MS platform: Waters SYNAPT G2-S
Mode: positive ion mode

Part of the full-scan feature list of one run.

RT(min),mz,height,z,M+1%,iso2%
1.98,229.068,3.9e3,-,-,-
1.98,381.078,3.9e3,-,-,-
1.98,218.081,3.8e3,-,-,-
1.98,154.086,3.7e3,-,-,-
1.98,178.122,3.6e3,-,-,-
1.98,155.070,3.4e3,-,-,-
1.98,250.107,3.3e3,-,-,-
1.98,206.117,3.3e3,-,-,-
1.98,142.062,3.3e3,-,-,-
1.98,183.113,3.1e3,-,-,-
1.98,168.102,3.1e3,-,-,-
1.98,222.112,2.9e3,-,-,-
1.98,179.082,2.9e3,-,-,-
1.98,244.095,2.8e3,-,-,-
1.98,122.025,2.8e3,-,-,-
1.98,151.087,2.6e3,-,-,-
1.98,236.128,2.5e3,-,-,-
1.98,252.122,2.3e3,-,-,-
1.98,293.150,2.3e3,-,-,-
1.98,396.128,2.1e3,-,-,-
2.04,316.175,1.9e5,-,-,-
2.04,151.039,1.4e5,-,-,-
2.04,188.070,6.2e4,-,-,-
2.04,143.070,3.3e4,-,-,-
2.04,146.060,3.1e4,1,9,-
2.04,309.141,2.1e4,-,-,-
2.04,162.055,2.0e4,1,10,-
2.04,123.044,1.5e4,-,-,-
2.04,212.089,1.3e4,-,-,-
2.04,253.116,1.3e4,-,-,-
2.04,144.080,1.2e4,-,-,-
2.04,245.099,1.1e4,-,-,-
2.04,255.083,1.1e4,-,-,-
2.04,118.065,1.1e4,-,-,-
2.04,423.087,1.0e4,-,-,-
2.04,281.148,1.0e4,-,-,-
2.04,137.060,1.0e4,-,-,-
2.04,235.107,1.0e4,-,-,-
2.04,190.086,8.5e3,-,-,-
2.04,205.097,6.1e3,-,-,-
2.04,134.060,6.0e3,-,-,-
2.04,258.077,5.6e3,-,-,-
2.04,196.096,5.4e3,-,-,-
2.04,210.112,5.3e3,-,-,-
2.04,207.065,4.9e3,-,-,-
2.04,197.079,4.4e3,-,-,-
2.04,253.068,4.2e3,-,-,-
2.04,567.128,4.1e3,-,-,-
2.04,326.159,3.8e3,-,-,-
2.04,111.044,3.7e3,-,-,-
2.04,280.117,3.4e3,-,-,-
2.04,167.070,3.4e3,-,-,-
2.04,451.119,3.3e3,-,-,-
2.04,257.099,3.3e3,-,-,-
2.04,286.071,3.3e3,-,-,-
2.04,234.112,3.0e3,-,-,-
2.04,246.112,3.0e3,-,-,-
2.04,370.112,2.9e3,-,-,-
2.04,169.049,2.9e3,-,-,-
2.04,211.108,2.8e3,-,-,-
2.04,267.083,2.7e3,-,-,-
2.04,299.108,2.6e3,-,-,-
2.04,183.064,2.5e3,-,-,-
2.04,453.099,2.3e3,-,-,-
2.04,283.076,2.3e3,-,-,-
2.12,395.093,5.4e4,1,17,-
2.12,288.180,4.8e4,-,-,-
2.12,338.086,4.2e4,-,-,-
2.12,153.055,2.5e4,-,-,-
2.12,333.114,2.4e4,-,-,-
2.12,346.221,1.4e4,-,-,-
2.12,125.060,1.2e4,-,-,-
2.12,180.064,9.2e3,-,-,-
2.12,197.128,9.0e3,-,-,-
2.12,195.064,8.3e3,-,-,-
2.12,151.075,7.5e3,-,-,-
2.12,194.080,6.9e3,-,-,-
2.12,425.140,6.8e3,1,23,-
2.12,261.123,6.5e3,-,-,-
2.12,325.088,6.5e3,-,-,-
2.12,193.049,5.7e3,-,-,-
2.12,252.085,4.6e3,-,-,-
2.12,236.091,4.1e3,-,-,-
2.12,427.155,4.0e3,-,-,-
2.12,215.088,3.9e3,-,-,-
2.12,327.140,3.9e3,-,-,-
2.12,276.084,3.9e3,-,-,-
2.12,437.104,3.1e3,-,-,-
2.12,278.101,3.0e3,-,-,-
2.12,371.093,2.6e3,-,-,-
2.12,191.106,2.6e3,-,-,-
2.12,119.049,2.5e3,-,-,-
2.12,439.120,2.2e3,-,-,-
2.18,197.092,1.3e4,-,-,-
2.18,241.104,7.5e3,-,-,-
2.18,165.054,6.8e3,-,-,-
2.18,179.070,5.9e3,-,-,-
2.18,149.059,5.6e3,-,-,-
2.18,379.099,4.7e3,-,-,-
2.18,232.096,4.4e3,-,-,-
2.18,227.139,3.5e3,-,-,-
2.18,181.085,2.8e3,-,-,-
2.18,290.195,2.8e3,-,-,-
2.18,274.109,2.6e3,-,-,-
2.18,403.156,2.5e3,-,-,-
2.18,205.048,2.3e3,-,-,-
2.26,330.190,3.8e4,-,-,-
2.26,219.063,1.5e4,-,-,-
2.26,423.125,1.2e4,-,-,-
2.26,263.102,1.1e4,-,-,-
2.26,203.081,9.3e3,-,-,-
2.26,399.125,8.2e3,-,-,-
2.26,393.078,7.4e3,-,-,-
2.26,225.074,6.9e3,-,-,-
2.26,407.093,4.3e3,-,-,-
2.26,311.145,4.1e3,-,-,-
2.26,549.119,3.3e3,-,-,-
2.26,276.124,2.9e3,-,-,-
2.26,441.136,2.6e3,-,-,-
2.26,259.098,2.6e3,-,-,-
2.26,425.104,2.3e3,-,-,-
2.26,231.063,2.2e3,-,-,-
2.26,387.161,2.1e3,-,-,-
2.32,287.099,1.5e6,-,-,-
2.32,130.050,1.4e6,-,-,-
2.32,248.091,2.5e5,-,-,-
2.32,136.076,1.9e5,-,-,-
2.32,129.066,1.8e5,-,-,-
2.32,247.107,1.5e5,-,-,-
2.32,147.076,9.9e4,-,-,-
2.32,219.112,4.4e4,-,-,-
2.32,220.096,3.0e4,-,-,-
2.32,270.074,3.0e4,-,-,-
2.32,340.174,2.2e4,-,-,-
2.32,266.139,1.3e4,-,-,-
2.32,267.121,1.3e4,-,-,-
2.32,220.061,1.1e4,-,-,-
2.32,284.092,9.6e3,-,-,-
2.32,401.141,4.1e3,-,-,-
2.40,118.065,8.7e4,-,-,-
2.40,243.133,4.4e4,-,-,-
2.40,152.071,1.4e4,-,-,-
2.40,123.044,1.0e4,-,-,-
2.40,225.123,9.2e3,-,-,-
2.40,353.083,7.1e3,-,-,-
2.40,350.085,4.4e3,-,-,-
2.40,263.090,3.4e3,-,-,-
2.40,309.130,2.9e3,-,-,-
2.40,199.095,2.4e3,-,-,-
2.40,215.125,2.4e3,-,-,-
2.46,130.066,3.7e4,-,-,-
2.46,177.055,2.9e4,-,-,-
2.46,391.099,2.6e4,1,21,-
2.46,229.104,1.1e4,-,-,-
2.46,342.190,1.0e4,-,-,-
2.46,326.195,1.0e4,-,-,-
2.46,309.141,1.0e4,-,-,-
2.46,147.044,9.2e3,-,-,-
2.46,145.028,8.7e3,-,-,-
2.46,139.075,5.8e3,-,-,-
2.46,339.103,5.2e3,-,-,-
2.46,183.101,5.2e3,-,-,-
2.46,285.129,5.1e3,-,-,-
2.46,425.177,4.8e3,-,-,-
2.46,359.130,4.6e3,-,-,-
2.46,174.054,4.3e3,-,-,-
2.46,165.091,3.6e3,-,-,-
2.46,105.070,3.0e3,-,-,-
2.46,233.079,2.4e3,-,-,-
2.52,283.115,9.9e4,-,-,-
2.52,146.060,1.4e4,-,-,-
2.52,237.074,7.1e3,-,-,-
2.52,316.211,6.7e3,-,-,-
2.52,207.100,4.1e3,-,-,-
2.52,323.073,3.8e3,-,-,-
2.52,305.098,3.7e3,-,-,-
2.52,435.089,3.5e3,-,-,-
2.52,189.091,2.7e3,-,-,-
2.60,302.195,5.5e4,-,-,-
2.60,381.116,3.6e4,-,-,-
2.60,239.088,1.5e4,-,-,-
2.60,225.110,1.4e4,-,-,-
2.60,205.085,7.4e3,-,-,-
2.60,236.092,3.8e3,-,-,-
2.66,135.044,1.0e4,-,-,-
2.66,260.185,4.5e3,-,-,-
2.66,397.110,4.4e3,-,-,-
2.66,377.083,4.2e3,-,-,-
2.66,221.079,3.6e3,-,-,-
2.66,215.104,3.2e3,-,-,-
2.66,269.136,3.1e3,-,-,-
2.66,355.099,2.6e3,-,-,-
2.74,328.211,1.2e4,1,20,-
2.74,383.130,6.4e3,-,-,-
2.74,211.144,6.1e3,-,-,-
2.74,266.101,5.9e3,-,-,-
2.74,289.087,5.2e3,-,-,-
2.74,387.125,5.2e3,-,-,-
2.74,119.086,2.2e3,-,-,-
2.80,374.083,5.3e4,1,18,-
